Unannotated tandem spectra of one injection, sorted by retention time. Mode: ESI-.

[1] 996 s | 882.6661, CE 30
{"x": [213.0767,273.0986,273.1325,703.0177], "rel_int": [73,100,73,36]}

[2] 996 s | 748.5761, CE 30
{"x": [139.0070,152.1390,169.0311,271.3155,739.3325], "rel_int": [100,10,13,11,11]}

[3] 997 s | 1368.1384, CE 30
{"x": [242.0612,281.2498,297.2783,405.1635,758.5760], "rel_int": [16,100,24,15,30]}

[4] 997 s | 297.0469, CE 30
{"x": [296.2704,297.2050,297.2442,297.2802], "rel_int": [9,10,100,25]}

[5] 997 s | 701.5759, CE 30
{"x": [241.2195,255.2330,255.8845,309.3186,355.3243,356.3270,398.3630,399.3667,410.3650,411.3693,464.3121,640.5848,641.5930], "rel_int": [3,55,3,5,10,9,6,6,4,5,4,12,100]}

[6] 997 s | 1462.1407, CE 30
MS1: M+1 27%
{"x": [239.9361,281.2484,281.2844,282.2522,283.2553,284.2592,294.7200,464.3174,465.3209,466.3298,605.2114,728.5660,729.5629,730.5609,731.5740,732.5693], "rel_int": [4,100,6,81,30,5,4,6,10,3,4,7,22,25,19,5]}

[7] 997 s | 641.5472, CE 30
{"x": [88.0404,94.9969,236.2368,241.2186,242.2207,253.2180,254.2202,270.2444,271.2478,303.2709,309.3166,310.3206,337.3119,354.3391,355.3205,356.3251,380.3548,381.3570,397.3483,398.3627,399.3676,410.3660,411.3671,605.5816,623.5792], "rel_int": [16,9,7,26,11,28,17,18,11,7,25,36,8,19,89,100,9,9,6,53,73,29,72,13,16]}

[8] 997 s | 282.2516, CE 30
{"x": [52.6811,64.3333,65.5794,87.1465,97.8426,98.3158,147.7713,207.3596,282.2520], "rel_int": [7,7,6,7,7,6,9,7,100]}

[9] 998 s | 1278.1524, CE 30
{"x": [146.3453,266.3036,288.0304], "rel_int": [100,94,88]}

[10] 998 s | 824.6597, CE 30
{"x": [150.1807,165.1318,215.0917,277.2187,281.2481,608.5604], "rel_int": [15,16,100,16,31,18]}

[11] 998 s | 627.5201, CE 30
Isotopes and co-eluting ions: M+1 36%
{"x": [88.8965,363.2992,598.9707,606.2009], "rel_int": [99,100,81,90]}

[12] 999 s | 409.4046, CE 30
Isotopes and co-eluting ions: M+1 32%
{"x": [268.3024,376.3580,409.4049], "rel_int": [1,1,100]}

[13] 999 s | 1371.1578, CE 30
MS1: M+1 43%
{"x": [281.2485,282.2519,446.3042,464.3139,465.3186,728.5594,729.5629], "rel_int": [100,27,4,8,2,26,24]}

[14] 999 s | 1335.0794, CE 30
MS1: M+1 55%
{"x": [150.8246,281.2498,379.5672,728.5593], "rel_int": [37,100,44,49]}

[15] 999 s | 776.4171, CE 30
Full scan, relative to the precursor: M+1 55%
{"x": [106.0390,340.2412,426.7146,715.6063], "rel_int": [92,100,90,88]}

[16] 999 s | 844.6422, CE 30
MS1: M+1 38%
{"x": [168.0430,281.2485,730.5749,771.6381,844.6486], "rel_int": [16,15,2,100,2]}

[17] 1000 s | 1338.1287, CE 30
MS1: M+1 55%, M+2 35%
{"x": [232.7554,281.2489,282.2530,371.6680,446.3048,464.3108,528.7572,640.8504,728.5612,729.5544,1117.2501], "rel_int": [4,100,5,5,7,6,5,6,39,5,7]}

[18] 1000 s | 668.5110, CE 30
{"x": [254.2500,309.3178,366.3395,380.3538,560.5406,590.5516,608.5626,609.5649], "rel_int": [2,2,4,3,5,3,100,6]}

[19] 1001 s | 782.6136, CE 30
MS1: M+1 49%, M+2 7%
{"x": [82.9841,96.9025,141.0169,173.0462,184.1006,309.2719,640.5897], "rel_int": [3,3,100,8,3,3,21]}

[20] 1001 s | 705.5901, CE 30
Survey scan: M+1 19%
{"x": [190.0441,227.1182,237.1315,321.1302], "rel_int": [100,76,91,82]}

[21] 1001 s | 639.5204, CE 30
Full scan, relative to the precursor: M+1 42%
{"x": [88.0401,241.2173,253.2172,265.2166,266.2476,270.2439,294.2429,302.2697,309.3161,337.3114,350.3427,354.3375,355.3215,362.3419,380.3533,396.3480,398.3636,410.3637,604.5674,608.5655,610.5832,622.5801], "rel_int": [4,22,24,3,3,12,4,6,36,7,3,24,100,5,11,5,68,53,7,4,3,11]}

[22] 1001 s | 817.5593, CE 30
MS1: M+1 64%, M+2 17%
{"x": [107.9001,152.9962,175.0618,281.2485,283.2641,284.2676,697.5013,757.5419,817.5530], "rel_int": [3,8,7,38,100,5,3,10,12]}

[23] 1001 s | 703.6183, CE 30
{"x": [126.8598,174.0366,254.2202,255.2327,256.2361,356.3287,357.3296,358.3318,372.3856,399.3664,400.3703,411.3704,412.3750,413.3699,530.1727,640.5885,641.5956,642.5967,643.5977,644.5991], "rel_int": [3,3,3,11,3,7,8,3,3,6,8,3,3,3,3,4,13,23,100,5]}

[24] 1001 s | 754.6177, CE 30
{"x": [112.9854,281.2491], "rel_int": [100,9]}

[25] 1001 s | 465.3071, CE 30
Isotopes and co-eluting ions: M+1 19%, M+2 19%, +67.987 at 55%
{"x": [59.0137,345.4243,370.9881,405.2863], "rel_int": [100,19,23,41]}

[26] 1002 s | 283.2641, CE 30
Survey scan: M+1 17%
{"x": [83.0501,283.2642], "rel_int": [1,100]}

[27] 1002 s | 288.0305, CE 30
{"x": [59.0138,185.9636,203.9730,227.9729,228.9800], "rel_int": [100,5,9,15,5]}

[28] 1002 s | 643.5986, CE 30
{"x": [121.1143,242.2228,280.9233,310.3220,311.3236,355.3275,356.3276,357.3278,358.3333,381.3599,398.3645,399.3683,400.3694,401.3736,411.3690,412.3680,413.3778,607.5867,625.5870,643.5982], "rel_int": [2,3,2,4,3,5,9,12,7,2,2,6,8,5,4,6,4,3,3,100]}

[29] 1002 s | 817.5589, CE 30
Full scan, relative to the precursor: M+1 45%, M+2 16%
{"x": [99.0816,230.2871,255.2326,281.2494,283.2650,284.2664,482.9399], "rel_int": [46,49,46,80,100,76,49]}

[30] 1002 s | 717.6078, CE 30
{"x": [267.2336,268.2375,530.0104,641.5911], "rel_int": [57,47,17,100]}

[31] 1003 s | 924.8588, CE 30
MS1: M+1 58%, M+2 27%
{"x": [167.9949,267.2319,283.1201,303.2337,303.9500,304.2372,339.3264,355.3230,398.3648,410.3666,604.5540,640.5884,641.5897,850.6302], "rel_int": [6,6,7,65,6,12,26,16,9,8,6,100,21,17]}

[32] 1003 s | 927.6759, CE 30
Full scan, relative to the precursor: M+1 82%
{"x": [141.0170,168.0432,171.0071,387.1172,641.5923,771.6381,772.6479,819.7457], "rel_int": [100,7,3,3,4,34,5,4]}

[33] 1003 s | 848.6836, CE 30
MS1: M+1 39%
{"x": [168.0425,169.0464,297.2810,420.8892,771.6366,772.6439,773.6427,774.6461,775.6525,831.3090], "rel_int": [22,4,6,3,15,13,28,100,8,3]}

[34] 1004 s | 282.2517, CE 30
{"x": [99.0447,172.7914,184.9998,223.2821,224.1505,282.2520], "rel_int": [10,7,8,8,7,100]}

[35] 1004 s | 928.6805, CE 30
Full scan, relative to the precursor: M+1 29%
{"x": [141.0168,229.2578,279.3065,287.1130,401.2890,749.4738,772.6490], "rel_int": [100,7,7,7,8,7,25]}

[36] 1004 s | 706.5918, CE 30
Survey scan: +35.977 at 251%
{"x": [87.2519,95.7849,126.4243,254.5663,262.8491,584.9862], "rel_int": [98,100,80,92,81,92]}

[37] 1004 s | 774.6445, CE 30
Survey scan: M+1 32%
{"x": [133.0512,255.8783,297.2823,351.8611,774.6438], "rel_int": [33,24,26,22,100]}

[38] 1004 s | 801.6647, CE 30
{"x": [89.0727,97.0662,100.9334,101.0255,101.9336,102.9319,158.9753,159.0657,159.9758,168.0430,279.9312,281.2533,379.9749,553.2073,620.6183], "rel_int": [6,7,100,3,25,3,69,13,23,64,2,4,3,2,2]}

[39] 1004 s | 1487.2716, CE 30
{"x": [158.9409,281.2480,282.2546,283.2636,295.2639,640.5981,728.5671,758.5786,771.6434,772.6425,1402.3556], "rel_int": [10,100,19,15,49,14,17,17,58,43,10]}

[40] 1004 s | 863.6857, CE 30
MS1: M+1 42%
{"x": [91.9178,168.0439,193.2340,248.9535,260.9399,282.7183,403.9793,657.1293,789.6484,803.6621,804.6693], "rel_int": [16,56,17,18,18,16,19,24,100,45,23]}

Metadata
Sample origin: Caenorhabditis elegans
MS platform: Thermo Orbitrap ID-X Tribrid
Material: whole worms (day 1 adults)
Time: day 1 adult
Genotype: wild type
Method: negative mode lipidomics, C18
Medium: NGM plates with OP50, 51 mM NaCl
Sample: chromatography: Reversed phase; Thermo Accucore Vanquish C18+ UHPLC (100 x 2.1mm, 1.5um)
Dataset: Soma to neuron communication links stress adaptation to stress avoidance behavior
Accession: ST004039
